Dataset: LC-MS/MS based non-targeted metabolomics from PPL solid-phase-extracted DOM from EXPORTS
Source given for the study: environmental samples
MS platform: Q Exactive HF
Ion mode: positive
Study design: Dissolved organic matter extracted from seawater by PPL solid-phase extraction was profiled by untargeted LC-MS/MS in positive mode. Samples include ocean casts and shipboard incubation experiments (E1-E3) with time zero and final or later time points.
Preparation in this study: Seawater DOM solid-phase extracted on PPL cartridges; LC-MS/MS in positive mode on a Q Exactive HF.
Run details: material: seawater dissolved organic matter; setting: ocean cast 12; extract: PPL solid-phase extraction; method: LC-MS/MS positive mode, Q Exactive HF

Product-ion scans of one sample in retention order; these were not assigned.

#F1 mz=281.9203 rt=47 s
64.0165 100
201.9300 10
219.8590 16

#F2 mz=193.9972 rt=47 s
58.0659 3
59.0690 2
82.0144 40
91.0244 4
100.0249 100
109.0346 3
111.9266 2
118.0352 46
123.0406 4
135.0437 8
141.0518 4
163.9860 5
170.9810 4
176.1073 2
179.9813 46
181.9967 4
188.9925 11
193.9968 5

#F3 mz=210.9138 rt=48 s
95.0857 48
110.0602 60
123.0805 58
148.9772 100
169.0975 41
182.9575 97

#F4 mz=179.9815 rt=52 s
82.0144 40
100.0249 100
118.0353 46
123.0406 6
134.0963 3
141.0510 4
156.9657 3
162.0913 9
174.9756 6
179.9814 33

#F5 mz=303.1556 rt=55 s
56.0500 52
59.0500 62
74.0974 59
93.0703 60
100.0766 82
110.0607 78
112.0756 69
123.9608 55
152.0713 71
156.1087 49
163.0748 72
165.1024 49
180.1026 49
197.1297 78
199.1107 64
223.1375 53
223.1591 77
227.1410 66
243.1349 67
259.1665 100

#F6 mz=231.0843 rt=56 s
67.0549 6
74.0608 8
84.0454 8
84.9606 7
98.0604 8
111.0446 7
126.0549 8
131.0852 11
171.0773 13
186.1284 9
213.0601 9
213.1030 9
221.9048 13
221.9272 8
231.0830 100

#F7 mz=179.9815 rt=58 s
80.0499 2
82.0144 37
100.0248 100
118.0353 46
120.0806 3
123.0406 5
134.0964 12
136.0750 3
137.0839 3
141.0505 4
152.0698 2
152.1068 2
156.9647 3
162.0914 46
174.9754 5
179.9813 32

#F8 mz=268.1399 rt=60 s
74.0971 19
153.0035 13
171.0141 100
176.1103 15
194.0300 2
195.0506 4
208.1328 5
250.1290 24
268.1411 99

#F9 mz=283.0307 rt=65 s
89.0606 4
95.0499 5
107.0863 5
110.0605 6
148.0765 5
152.0713 4
171.0504 6
191.0689 4
203.0755 9
204.1002 4
219.0753 5
219.2640 12
220.0593 5
237.0864 7
237.1242 6
247.1089 8
265.0820 10
265.1188 13
266.1030 5
266.9992 15
268.9784 100
272.1413 3

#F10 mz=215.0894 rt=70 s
58.0663 5
69.9310 4
74.0973 10
79.9048 4
84.0453 4
103.0507 3
114.0554 7
114.0915 10
138.0535 4
175.9763 4
187.0760 4
190.1768 4
215.0889 100

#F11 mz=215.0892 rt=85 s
65.8903 5
70.0656 7
74.0970 18
83.0858 6
89.0295 6
91.0552 5
98.0600 8
101.0226 6
110.0602 7
114.0914 9
141.0688 5
159.0817 7
169.0672 6
169.1013 7
170.0957 6
187.0749 12
215.0890 100

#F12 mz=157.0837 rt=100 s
53.9399 17
66.0386 5
67.0553 5
69.0705 8
74.9383 5
83.0499 10
95.0865 5
97.0292 6
97.0657 5
115.9641 11
125.0239 7
126.9559 18
129.0704 13
133.9504 11
133.9749 8
142.0781 17
144.9663 10
151.9608 7
157.0842 100
